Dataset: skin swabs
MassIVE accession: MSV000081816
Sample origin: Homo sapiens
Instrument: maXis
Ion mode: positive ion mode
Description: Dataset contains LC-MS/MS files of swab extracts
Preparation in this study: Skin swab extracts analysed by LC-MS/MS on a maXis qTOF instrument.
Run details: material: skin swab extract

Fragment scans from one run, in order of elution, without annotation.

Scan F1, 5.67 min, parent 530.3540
Main peaks (>10%): m/z 528.4022 528.3673 527.8020 527.4025 477.2735 473.2076 466.2702 442.1620 427.2849 419.2194 410.9156 408.1342 387.1750 329.1774 325.1739 316.2647 314.2640 305.1536 292.2448 245.1365 235.1207 228.1148 227.1263 220.9223 217.0984 215.1491 208.1004 201.1592 187.9572 183.1008 177.1081 159.1149 142.9427 124.0885 97.1054

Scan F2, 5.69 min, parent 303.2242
Main peaks (>10%): m/z 301.2122 301.1848 287.1957 285.1978 283.2062 267.2147 259.2470 259.2049 257.2291 255.2233 248.1674 247.1713 243.1653 241.2000 233.1593 231.1834 226.2547 216.1737 212.1477 211.1513 193.1229 191.1037 189.1328 179.1075 173.1300 171.1192 165.1257 159.1339 151.1064 151.0921 147.1131 147.0830 123.1166 110.1007 105.0716 93.0684

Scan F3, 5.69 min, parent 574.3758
Main peaks (>10%): m/z 572.4344 572.3901 571.3382 567.3182 565.2329 564.5558 555.9677 553.3838 529.6237 523.3444 514.2893 481.0102 451.0899 418.0840 415.2787 413.1116 399.2504 384.0944 337.1768 316.1990 307.1824 295.1716 290.0180 277.1298 259.1418 257.1160 256.1288 246.1365 237.1521 228.1186 227.1998 187.1302 173.0960 160.0239 155.0990 147.1179

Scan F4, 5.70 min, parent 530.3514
Main peaks (>10%): m/z 528.4840 528.3875 528.2935 516.7858 514.3200 487.3091 453.3389 451.3988 443.0307 435.2011 416.2092 407.3209 398.3858 383.0929 371.9544 369.2506 338.1733 325.2241 319.2291 317.2131 311.1206 299.2082 289.1630 288.2032 255.2512 231.1566 228.1200 221.1420 201.1560 193.0408 187.1166 139.0038 103.0741 97.0205 87.0417
Other peaks (<10%): m/z 434.2839

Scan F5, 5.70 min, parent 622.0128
Main peaks (>10%): m/z 619.4058 619.2953 601.3746 592.3693 591.8181 560.7995 549.2000 544.3638 540.0080 516.0229 510.2439 488.4025 477.9976 431.7662 393.9719 355.2322 334.9248 333.2629 319.2210 315.1932 307.2002 304.2088 303.2367 303.1397 290.9280 287.9482 287.1944 269.1840 227.2035 220.1264 189.1286 177.1134 173.1176 143.1081 133.0822 89.0565

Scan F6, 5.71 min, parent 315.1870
Main peaks (>10%): m/z 227.1431 213.1265 188.1160 187.1113
Other peaks (<10%): m/z 273.1476 269.1896 209.1327 199.1117 171.0791

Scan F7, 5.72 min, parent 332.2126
Main peaks (>10%): m/z 316.1977 315.1951 271.2007 187.1095
Other peaks (<10%): m/z 317.1999 316.1497 313.1897 288.1487 283.0469 272.2047 269.1891 245.1844 236.1752 213.1132 202.8738 199.1037 188.1171 159.1221 147.0654 145.0986

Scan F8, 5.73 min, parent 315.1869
Main peaks (>10%): m/z 271.7195 269.1871 260.2090 227.1409 213.1260 188.1101 187.1120 171.0805 147.0798
Other peaks (<10%): m/z 313.1822 279.2295 271.1990 270.1873 253.1922 215.1362 209.1113 205.1253 196.0903 194.1034 192.9694 189.1631 173.0927 158.0762 148.0862 145.0660 107.0780

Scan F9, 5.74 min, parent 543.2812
Main peaks (>10%): m/z 541.4090 541.3050 540.4166 533.5678 518.2448 508.0045 507.4952 501.2027 497.9454 483.2788 469.0429 449.2697 448.0580 440.3756 433.9419 421.1520 393.2707 358.9297 357.1548 351.1955 349.2332 340.9391 293.1358 286.1987 285.1453 229.1589 229.0902 228.1220 227.2034 224.0928 223.0972 215.1652 207.1172 133.0830 103.0760 99.0802

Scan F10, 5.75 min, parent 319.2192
Main peaks (>10%): m/z 317.2129 303.2380 302.2177 301.2083 274.2253 273.2202 255.2121 229.2083 217.1602 203.1402 199.1509 186.1506 147.1139 109.1031
Other peaks (<10%): m/z 317.1751 300.1331 298.0731 276.1649 275.2229 273.2730 272.2124 245.2026 231.2216 230.2129 213.1655 212.1657 201.1234 193.0592 187.1086 185.1379 184.1265 173.1348 156.0876 153.1277 145.1008 137.0933

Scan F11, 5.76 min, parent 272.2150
Main peaks (>10%): m/z 237.2265 183.1866 91.0560 90.0545 81.0696
Other peaks (<10%): m/z 257.2069 231.1280 196.9820 193.1611 187.0977 167.1439 156.0788

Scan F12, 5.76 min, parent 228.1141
Main peaks (>10%): m/z 186.9756 163.9394 145.9519

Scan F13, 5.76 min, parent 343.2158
Main peaks (>10%): m/z 341.3456 341.2094 325.2508 303.2621 290.1136 283.2241 261.1929 257.2275 241.2419
Other peaks (<10%): m/z 341.6613 305.1269 240.2545 240.2335 236.0402 126.0982 125.0910

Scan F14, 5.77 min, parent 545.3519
Main peaks (>10%): m/z 543.3689 543.0789 542.3677 533.2987 520.2935 511.3126 511.2608 509.3393 500.3915 481.2944 475.2661 471.2014 397.2634 371.1173 340.0268 339.2357 337.2341 329.2126 309.1523 301.1603 287.8383 273.1350 243.1203 241.1913 229.1027 228.1186 227.1983 223.1428 221.1150 207.0949 193.1434 187.1463 177.1120 134.0894 133.0862 87.0437

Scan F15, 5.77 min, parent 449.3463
Main peaks (>10%): m/z 447.2452 435.2615 433.1338 417.3023 414.2821 413.3293 409.1010 408.3615 407.3776 406.3994 406.3560 393.2133 386.1249 383.1522 371.2445 366.1521 324.2027 323.7270 307.1043 305.1779 275.2157 255.2461 244.9514 235.0634 226.2145 218.1213 212.2349 195.2051 181.1246 181.0535 177.1105 140.0715 115.1093
Other peaks (<10%): m/z 404.0282 374.1481 164.9878

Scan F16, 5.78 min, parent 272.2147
Main peaks (>10%): m/z 255.2120 243.2294 236.2105 95.0831 91.0574 90.0539
Other peaks (<10%): m/z 198.0948

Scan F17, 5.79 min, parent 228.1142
Main peaks (>10%): m/z 209.1815 209.1568 189.1216 169.1589 159.1155 155.1051

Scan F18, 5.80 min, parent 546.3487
Main peaks (>10%): m/z 546.3487 544.4470 544.3682 544.2782 543.3586 527.3444 505.0782 495.0135 479.2351 461.3488 431.1227 429.1963 382.2463 362.1665 341.2417 339.1949 318.2693 302.0435 291.2087 287.1506 267.2235 241.1025 229.1122 228.1167 227.2012 223.1566 221.1344 218.1017 212.0479 184.1790 184.0733 183.1708 179.1143 177.1138 133.0845 89.0565

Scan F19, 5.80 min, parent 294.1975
Main peaks (>10%): m/z 294.2017 292.2335 277.2137 231.0650
Other peaks (<10%): m/z 234.8650

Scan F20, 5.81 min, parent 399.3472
Main peaks (>10%): m/z 297.2979 296.2943

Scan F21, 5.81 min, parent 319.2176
Main peaks (>10%): m/z 317.2504 317.2089 303.2279 301.2180 300.2014 299.2138 279.0625 274.2208 273.2208 272.2099 271.2074 265.2015 258.1978 257.2298 255.2131 254.2004 231.2119 217.1958 217.1590 205.1224 203.1395 197.1339 193.1204 191.1415 171.1070 165.1640 165.1287 163.1153 161.1353 150.1336 149.1221 145.1009 139.0764 133.0979 110.1036 107.0838

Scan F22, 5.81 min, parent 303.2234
Main peaks (>10%): m/z 301.2155 285.2249 257.2244 256.2122 256.1730 255.0225 212.2339 212.1449 208.8151 199.1474 194.1307 193.1210 163.1523 159.1145 147.1170 137.1305 95.0837 91.0657
Other peaks (<10%): m/z 255.2041 251.1788 243.2150 219.1397 214.8191 214.0991 213.2446 213.1613 201.1325 179.1062 173.9080 161.1300 147.1004 135.9307

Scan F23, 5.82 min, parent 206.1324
Main peaks (>10%): m/z 165.1146 161.1331 138.0222 126.0110 113.9642 102.0527

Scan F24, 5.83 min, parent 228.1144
Main peaks (>10%): m/z 219.7728 189.9950 186.9787 171.1138 168.0049 156.1451

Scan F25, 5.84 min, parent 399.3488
Main peaks (>10%): m/z 341.2101 297.3013 296.2956
Other peaks (<10%): m/z 357.1516 342.2079 341.2928

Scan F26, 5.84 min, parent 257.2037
Main peaks (>10%): m/z 240.2647 223.2088 213.2086 200.1735 185.1797 174.1418 80.9479

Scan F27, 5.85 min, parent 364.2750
Main peaks (>10%): m/z 320.2268 319.2283 303.2432 285.2007 147.0959 139.1140
Other peaks (<10%): m/z 362.2361 362.1877 353.0393 322.6844 321.2404 295.1310 281.1429 276.2464 273.2219 257.2527 257.1514 239.1214 213.0196

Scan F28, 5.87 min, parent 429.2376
Main peaks (>10%): m/z 411.2943 389.1563 387.1498 385.1537 367.2081 367.1444 351.2972 350.3017 349.2956 349.1419 349.0524 287.1895 285.1696 253.1221 239.1761 225.1450 217.1507 191.1420 189.0429 177.1108 174.9647 134.0912 87.0479
Other peaks (<10%): m/z 427.2567 413.2896 407.0673 405.1588 381.0966 231.1971 160.1914

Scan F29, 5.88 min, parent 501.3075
Main peaks (>10%): m/z 498.3972 483.3134 465.2994 456.3253 455.3227 437.3062 419.2934 414.3088 413.3051 411.3183 410.3148 409.3105 395.2936 207.1353 201.1648 189.1628 188.1481 187.1485 175.1496
Other peaks (<10%): m/z 499.2767 498.8052 482.3696 438.3105 367.3046 341.2061 303.2103 263.1660 247.1736 235.1623 230.2010 221.1571 211.1507 177.1663 173.1333 159.1147 121.1013

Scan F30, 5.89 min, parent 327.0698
Main peaks (>10%): m/z 325.2106 325.1336 301.2207 265.0713 251.0578 248.2534 248.2412 247.0922 234.0347 233.0354 227.2545 226.2124 215.0759 215.0122 212.1297 207.0849 205.1978 168.0515 154.0734 152.0668 95.0831

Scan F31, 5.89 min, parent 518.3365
Main peaks (>10%): m/z 503.2726 502.3199 501.3221 483.3081 478.2748 459.3363 455.3212 441.3164 413.3186 413.2217 413.1760 409.3084 395.3142 393.2070 391.2962 369.1718 367.3112 313.0854 305.1604 293.2162 275.2360 266.1081 262.1494 253.0386 241.2148 232.1255 229.1525 227.1787 221.1484 207.1408 205.1438 199.1391 173.1343 163.1114 137.1295 133.0852

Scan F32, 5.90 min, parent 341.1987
Main peaks (>10%): m/z 339.1884 336.1641 327.0785 326.0103 323.1969 240.2309 232.1083 218.1408 189.1102 183.0964 175.0932 143.0120 135.1172 132.9533 107.0836 98.9818

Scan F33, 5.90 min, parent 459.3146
Main peaks (>10%): m/z 457.3601 457.2929 457.2440 437.2328 427.2698 425.2855 423.3492 423.1674 418.7638 418.1300 417.2950 411.0663 410.1609 397.3178 395.2929 393.2094 393.1375 378.1733 367.2312 355.2246 327.1987 322.2292 303.1998 263.0491 261.1911 251.1968 247.1650 228.1804 191.1292 185.1009 178.1151 140.0700 133.0839 129.0932 109.0963 87.0410

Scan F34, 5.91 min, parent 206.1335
Main peaks (>10%): m/z 188.1275 177.1024 170.1163 158.1163
Other peaks (<10%): m/z 189.1530

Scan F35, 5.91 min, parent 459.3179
Main peaks (>10%): m/z 457.6650 456.1165 441.3834 441.3211 440.3544 440.3222 439.3626 437.2406 433.7201 429.2384 425.3304 423.1710 423.0028 399.3192 399.2470 396.0775 391.8732 381.2794 355.2257 345.2362 333.1999 320.2302 305.1537 303.1042 296.2138 295.1931 273.1486 253.1941 249.1674 237.0627 191.1008 142.9398 131.9725 127.1527 117.0904 95.0883

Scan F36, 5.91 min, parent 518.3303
Main peaks (>10%): m/z 518.3370 515.3690 502.3461 502.3033 501.3329 486.3168 481.2677 475.2791 471.2519 459.3292 448.2216 437.2088 432.2249 419.2151 413.2906 397.2888 375.2268 369.1075 347.1625 344.2267 339.1620 335.2087 331.2937 327.1929 314.2164 279.1812 254.1400 241.2360 235.1682 235.1220 228.1190 219.1188 177.1090 133.0829 103.1083 89.0597

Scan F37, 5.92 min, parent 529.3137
Main peaks (>10%): m/z 526.8430 526.4403 525.2985 504.3400 487.2281 481.2722 472.3551 467.3654 407.1752 389.1148 378.2885 375.2180 357.1776 355.1422 341.2177 329.1925 327.2047 285.0370 265.1624 261.1334 240.2434 231.2513 230.1131 228.1243 221.1352 217.1672 217.0643 216.1250 211.0948 210.1108 199.1245 177.1120 173.1307 158.1191 133.0842 104.0761

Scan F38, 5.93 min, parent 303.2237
Main peaks (>10%): m/z 301.2180 285.2336 285.1209 284.2118 259.2061 259.1675 258.2240 257.2393 257.2239 255.2109 241.2413 241.0640 240.2271 231.1353 212.2438 201.1652 187.1248 164.8769 163.1140 147.1204 145.1018 137.1353 135.0460 133.0967 93.0727 91.0561
Other peaks (<10%): m/z 256.2232 253.1980 219.1426 217.1207 194.1257 193.1230 109.1025

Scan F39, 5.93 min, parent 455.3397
Main peaks (>10%): m/z 439.3175 438.3535 437.3444 434.2227 427.1938 425.3380 421.3080 415.3222 409.3431 363.2155 355.1583 310.3258 299.2097 294.2021 290.2191 285.1895 273.1215 221.1890 217.0644 212.0876 205.1636 193.9276 192.1087 191.1337 187.1467 181.1191 177.0965 175.1444 173.1187 163.1492 161.1373 161.0602 133.0852 123.1137 107.0847 97.0630

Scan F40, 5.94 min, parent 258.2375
Main peaks (>10%): m/z 240.2357 230.2389 224.0648 219.2095 214.1611 201.1632
